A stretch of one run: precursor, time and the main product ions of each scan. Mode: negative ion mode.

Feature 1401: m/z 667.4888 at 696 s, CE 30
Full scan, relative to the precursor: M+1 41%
msms <- data.frame(masses = c(59.0138, 281.2487, 363.2521, 585.4873),
  heights = c(46, 1000, 374, 140))

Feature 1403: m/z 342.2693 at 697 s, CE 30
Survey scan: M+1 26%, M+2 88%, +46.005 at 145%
msms <- data.frame(masses = c(281.2487, 282.2519),
  heights = c(1000, 49))

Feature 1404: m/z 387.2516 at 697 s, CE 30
msms <- data.frame(masses = c(59.0138, 104.0209, 105.0172, 281.2486, 282.2522, 305.2488, 387.2510),
  heights = c(46, 84, 938, 1000, 97, 371, 63))

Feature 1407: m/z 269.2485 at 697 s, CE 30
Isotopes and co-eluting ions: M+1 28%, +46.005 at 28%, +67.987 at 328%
msms <- data.frame(masses = c(59.0137, 97.0288, 97.0348, 269.2487),
  heights = c(8, 14, 7, 1000))

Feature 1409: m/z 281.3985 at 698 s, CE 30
msms <- data.frame(masses = c(281.1841, 281.2487, 281.3139),
  heights = c(6, 1000, 7))

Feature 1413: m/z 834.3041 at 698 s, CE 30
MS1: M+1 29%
msms <- data.frame(masses = c(59.0137, 97.0292, 109.0507, 128.8507, 150.8385, 282.2797, 284.2961, 328.2859, 335.2090),
  heights = c(1000, 89, 46, 48, 48, 106, 136, 123, 56))

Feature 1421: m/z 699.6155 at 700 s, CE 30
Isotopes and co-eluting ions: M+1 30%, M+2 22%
msms <- data.frame(masses = c(281.2487),
  heights = c(1000))

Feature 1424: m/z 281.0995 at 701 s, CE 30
msms <- data.frame(masses = c(73.0056),
  heights = c(1000))

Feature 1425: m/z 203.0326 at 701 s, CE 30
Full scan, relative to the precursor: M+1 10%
msms <- data.frame(masses = c(121.0296),
  heights = c(1000))

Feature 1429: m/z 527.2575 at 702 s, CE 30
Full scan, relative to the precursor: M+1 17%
msms <- data.frame(masses = c(59.0137, 66.9916, 97.0280, 97.0330, 141.0170, 147.9936, 157.8826, 281.2489, 363.2512, 384.8848),
  heights = c(336, 46, 49, 61, 295, 41, 46, 1000, 611, 49))

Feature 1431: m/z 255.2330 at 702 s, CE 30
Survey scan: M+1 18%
msms <- data.frame(masses = c(72.3043, 255.2331),
  heights = c(10, 1000))

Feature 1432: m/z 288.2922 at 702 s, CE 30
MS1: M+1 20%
msms <- data.frame(masses = c(59.0137, 71.9380, 97.0308, 288.2926),
  heights = c(56, 17, 5, 1000))

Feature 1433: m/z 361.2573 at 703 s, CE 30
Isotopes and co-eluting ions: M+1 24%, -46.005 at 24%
msms <- data.frame(masses = c(51.0494, 59.0137, 97.0279, 97.0333, 104.0210, 105.0173, 255.2331, 256.2357, 279.2331),
  heights = c(40, 85, 41, 52, 97, 1000, 632, 55, 479))

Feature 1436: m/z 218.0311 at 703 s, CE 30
msms <- data.frame(masses = c(59.0137, 60.0171, 76.0598, 86.0103, 87.0067, 97.0296, 200.0212, 218.0312),
  heights = c(34, 17, 13, 22, 25, 48, 24, 1000))

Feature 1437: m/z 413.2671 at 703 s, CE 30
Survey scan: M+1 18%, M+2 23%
msms <- data.frame(masses = c(59.0136, 97.0323, 281.2486, 331.2645, 413.2694),
  heights = c(130, 41, 236, 1000, 154))

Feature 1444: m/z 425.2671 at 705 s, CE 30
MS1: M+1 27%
msms <- data.frame(masses = c(97.0302, 121.0296, 281.2484, 368.2358, 425.2667),
  heights = c(66, 1000, 287, 41, 209))

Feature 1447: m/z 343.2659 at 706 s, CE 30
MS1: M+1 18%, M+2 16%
msms <- data.frame(masses = c(281.2487, 282.2525),
  heights = c(1000, 49))

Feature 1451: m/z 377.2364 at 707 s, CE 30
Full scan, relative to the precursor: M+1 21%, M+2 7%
msms <- data.frame(masses = c(281.2487),
  heights = c(1000))

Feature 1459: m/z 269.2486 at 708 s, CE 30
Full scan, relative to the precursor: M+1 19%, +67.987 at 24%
msms <- data.frame(masses = c(269.1873, 269.2487, 269.2967, 269.3088),
  heights = c(6, 1000, 5, 7))

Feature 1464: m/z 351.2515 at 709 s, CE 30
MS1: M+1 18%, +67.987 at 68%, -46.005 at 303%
msms <- data.frame(masses = c(59.0138, 97.0333, 255.2330, 269.2487, 351.2523),
  heights = c(123, 42, 462, 1000, 221))

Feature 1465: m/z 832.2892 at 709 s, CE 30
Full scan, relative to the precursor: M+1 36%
msms <- data.frame(masses = c(59.0138, 62.0077, 97.0318, 281.2485, 282.2808, 742.6171),
  heights = c(1000, 68, 107, 94, 323, 88))

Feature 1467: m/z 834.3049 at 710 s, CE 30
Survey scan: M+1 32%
msms <- data.frame(masses = c(59.0137, 97.0275, 97.0329, 155.9017, 164.1261, 282.2810, 284.2975, 328.2899, 426.1626),
  heights = c(1000, 89, 99, 85, 79, 97, 213, 142, 81))

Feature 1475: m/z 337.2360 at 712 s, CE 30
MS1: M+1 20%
msms <- data.frame(masses = c(59.0137, 255.2331, 337.2365),
  heights = c(125, 1000, 199))

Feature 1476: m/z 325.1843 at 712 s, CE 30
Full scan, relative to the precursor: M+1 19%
msms <- data.frame(masses = c(97.0311, 183.0124, 325.1845),
  heights = c(22, 37, 1000))

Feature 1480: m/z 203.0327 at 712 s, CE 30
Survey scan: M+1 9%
msms <- data.frame(masses = c(121.0296),
  heights = c(1000))

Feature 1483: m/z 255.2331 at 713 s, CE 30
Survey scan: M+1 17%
msms <- data.frame(masses = c(97.0319, 255.2331),
  heights = c(17, 1000))

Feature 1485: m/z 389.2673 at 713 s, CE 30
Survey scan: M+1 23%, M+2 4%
msms <- data.frame(masses = c(59.0137, 307.2643, 389.2675),
  heights = c(113, 1000, 185))

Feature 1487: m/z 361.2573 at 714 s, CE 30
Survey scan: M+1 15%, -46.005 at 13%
msms <- data.frame(masses = c(59.0138, 86.0127, 97.0312, 104.0209, 105.0173, 224.0154, 255.2331, 256.2386, 279.2331),
  heights = c(66, 42, 69, 89, 1000, 54, 837, 69, 392))

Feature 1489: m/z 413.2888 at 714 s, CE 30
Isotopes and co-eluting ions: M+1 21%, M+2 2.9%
msms <- data.frame(masses = c(97.0300, 104.0211, 105.0173, 121.0296, 281.2482, 307.2643, 308.2675, 331.2644),
  heights = c(57, 65, 442, 54, 51, 1000, 89, 231))

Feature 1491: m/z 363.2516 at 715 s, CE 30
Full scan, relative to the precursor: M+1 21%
msms <- data.frame(masses = c(59.0137, 281.2486, 363.2515),
  heights = c(102, 1000, 200))

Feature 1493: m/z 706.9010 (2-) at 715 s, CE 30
msms <- data.frame(masses = c(125.2163, 179.3336, 184.9505, 290.0877, 360.9935, 433.7120, 536.5073, 1063.6760, 1354.7827, 1355.8156),
  heights = c(75, 83, 71, 436, 71, 87, 112, 117, 1000, 366))

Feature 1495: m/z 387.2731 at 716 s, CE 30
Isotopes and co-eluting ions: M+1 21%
msms <- data.frame(masses = c(59.0137, 97.0313, 104.0212, 105.0173, 141.0171, 255.2329, 281.2484, 282.2521, 305.2494, 343.2994),
  heights = c(380, 79, 74, 699, 1000, 43, 839, 83, 76, 50))

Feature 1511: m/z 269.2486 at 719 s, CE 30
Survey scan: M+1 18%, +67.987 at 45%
msms <- data.frame(masses = c(269.2024, 269.2487, 269.3087),
  heights = c(7, 1000, 8))

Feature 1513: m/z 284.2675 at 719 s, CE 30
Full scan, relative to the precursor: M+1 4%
msms <- data.frame(masses = c(97.0315, 110.9777, 111.1066, 184.1735, 215.1967, 240.8494, 274.0958, 284.2678),
  heights = c(11, 7, 8, 8, 9, 8, 8, 1000))

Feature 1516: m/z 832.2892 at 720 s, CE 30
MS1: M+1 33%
msms <- data.frame(masses = c(59.0137, 97.0284, 248.9748, 253.0952, 255.7462, 282.2803, 404.6814),
  heights = c(1000, 391, 51, 45, 52, 208, 51))

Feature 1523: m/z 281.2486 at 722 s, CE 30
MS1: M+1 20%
msms <- data.frame(masses = c(281.2486, 281.3134),
  heights = c(1000, 7))

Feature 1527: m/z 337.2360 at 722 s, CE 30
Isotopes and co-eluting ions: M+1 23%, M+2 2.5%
msms <- data.frame(masses = c(59.0137, 255.2331, 337.2362),
  heights = c(136, 1000, 219))

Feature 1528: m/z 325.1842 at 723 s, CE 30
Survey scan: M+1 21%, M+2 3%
msms <- data.frame(masses = c(51.9918, 59.0139, 76.8932, 97.0314, 183.0119, 293.7561, 325.1844),
  heights = c(12, 16, 13, 28, 30, 14, 1000))

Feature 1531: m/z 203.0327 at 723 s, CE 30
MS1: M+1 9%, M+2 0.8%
msms <- data.frame(masses = c(121.0296),
  heights = c(1000))

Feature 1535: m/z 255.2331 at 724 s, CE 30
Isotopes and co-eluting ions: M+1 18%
msms <- data.frame(masses = c(97.0280, 255.2331),
  heights = c(16, 1000))

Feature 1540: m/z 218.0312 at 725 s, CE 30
msms <- data.frame(masses = c(59.0137, 60.0173, 86.0104, 87.0065, 97.0323, 150.8171, 158.0120, 200.0216, 214.1037, 218.0313),
  heights = c(23, 20, 22, 24, 48, 14, 18, 20, 15, 1000))

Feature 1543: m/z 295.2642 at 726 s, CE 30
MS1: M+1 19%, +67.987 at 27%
msms <- data.frame(masses = c(71.9311, 97.0319, 295.2643),
  heights = c(23, 6, 1000))

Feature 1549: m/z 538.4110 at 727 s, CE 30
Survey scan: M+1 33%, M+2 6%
msms <- data.frame(masses = c(99.0089),
  heights = c(1000))

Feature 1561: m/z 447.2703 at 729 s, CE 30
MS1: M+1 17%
msms <- data.frame(masses = c(59.0137, 141.0169, 283.2643, 365.2675),
  heights = c(322, 250, 1000, 576))

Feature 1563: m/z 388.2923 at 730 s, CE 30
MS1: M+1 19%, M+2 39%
msms <- data.frame(masses = c(104.0209, 283.2645, 284.2683),
  heights = c(1000, 758, 42))

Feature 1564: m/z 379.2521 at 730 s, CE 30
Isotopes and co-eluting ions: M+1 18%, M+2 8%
msms <- data.frame(masses = c(283.2643),
  heights = c(1000))

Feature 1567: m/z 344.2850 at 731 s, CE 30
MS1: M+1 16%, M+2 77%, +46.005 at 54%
msms <- data.frame(masses = c(283.2644, 284.2678),
  heights = c(1000, 83))

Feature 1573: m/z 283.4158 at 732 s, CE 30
msms <- data.frame(masses = c(283.1991, 283.2644, 283.3304),
  heights = c(6, 1000, 6))

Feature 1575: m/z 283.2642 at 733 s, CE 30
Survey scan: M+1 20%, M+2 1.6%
msms <- data.frame(masses = c(72.3467, 283.2643),
  heights = c(12, 1000))

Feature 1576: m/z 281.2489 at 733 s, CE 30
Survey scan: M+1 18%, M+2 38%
msms <- data.frame(masses = c(97.0301, 281.2486),
  heights = c(14, 1000))

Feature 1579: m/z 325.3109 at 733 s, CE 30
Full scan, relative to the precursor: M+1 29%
msms <- data.frame(masses = c(183.0119, 325.3112),
  heights = c(10, 1000))

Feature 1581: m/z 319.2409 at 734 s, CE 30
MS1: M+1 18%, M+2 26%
msms <- data.frame(masses = c(50.9764, 56.9050, 64.0210, 97.0315, 130.0511, 130.0624, 178.8307, 255.2324),
  heights = c(560, 733, 599, 1000, 570, 546, 590, 661))

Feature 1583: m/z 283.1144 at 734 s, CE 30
msms <- data.frame(masses = c(97.0309),
  heights = c(1000))

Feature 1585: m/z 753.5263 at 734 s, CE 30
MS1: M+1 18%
msms <- data.frame(masses = c(59.0137, 141.0172, 283.2643, 365.2674, 394.9031, 589.5176),
  heights = c(113, 68, 1000, 546, 40, 152))

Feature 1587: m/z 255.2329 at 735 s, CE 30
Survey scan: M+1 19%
msms <- data.frame(masses = c(255.1783, 255.2331, 255.2889),
  heights = c(7, 1000, 7))

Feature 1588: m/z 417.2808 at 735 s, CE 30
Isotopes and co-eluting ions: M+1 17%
msms <- data.frame(masses = c(97.0297, 132.0129, 133.0093, 283.2642, 284.2673, 417.2824),
  heights = c(86, 117, 1000, 805, 121, 45))

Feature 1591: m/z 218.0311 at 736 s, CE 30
msms <- data.frame(masses = c(86.0103, 87.0065, 97.0311, 158.0119, 200.0206, 218.0313),
  heights = c(19, 26, 18, 6, 17, 1000))

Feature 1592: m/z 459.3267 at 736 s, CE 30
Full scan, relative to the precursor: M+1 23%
msms <- data.frame(masses = c(51.0387, 59.0138, 97.0308, 174.0242, 175.0218, 197.9897, 255.7589, 283.2641, 345.1265, 459.3269),
  heights = c(54, 11, 31, 27, 166, 10, 9, 46, 10, 1000))

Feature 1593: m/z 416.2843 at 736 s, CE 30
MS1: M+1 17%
msms <- data.frame(masses = c(59.0138, 131.0167, 132.0130, 283.2645, 284.2681, 334.2840),
  heights = c(43, 51, 1000, 920, 84, 47))

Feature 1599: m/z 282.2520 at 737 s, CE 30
msms <- data.frame(masses = c(73.0024, 73.0060, 78.9800, 97.0293, 110.8799, 279.2994, 282.2520),
  heights = c(8, 27, 8, 16, 9, 7, 1000))

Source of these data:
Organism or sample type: Mus musculus
MS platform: Thermo Q Exactive Plus Orbitrap
Method: negative ionization, reversed phase lipidomics
Strain: N2A Piezo1 knockout cell line
Time: 48 hours after transfection
Material: Neuro2A cells
This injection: chromatography: Reversed phase; Agilent InfinityLab Poroshell 120 EC-C18 (100 x 3mm,2.7um)
Project: Analysis of lipid profiles of N2A-Pz1-KO cells expressing tdTOMATO-vector (mock), TMEM120A, or TMEM120B
Repository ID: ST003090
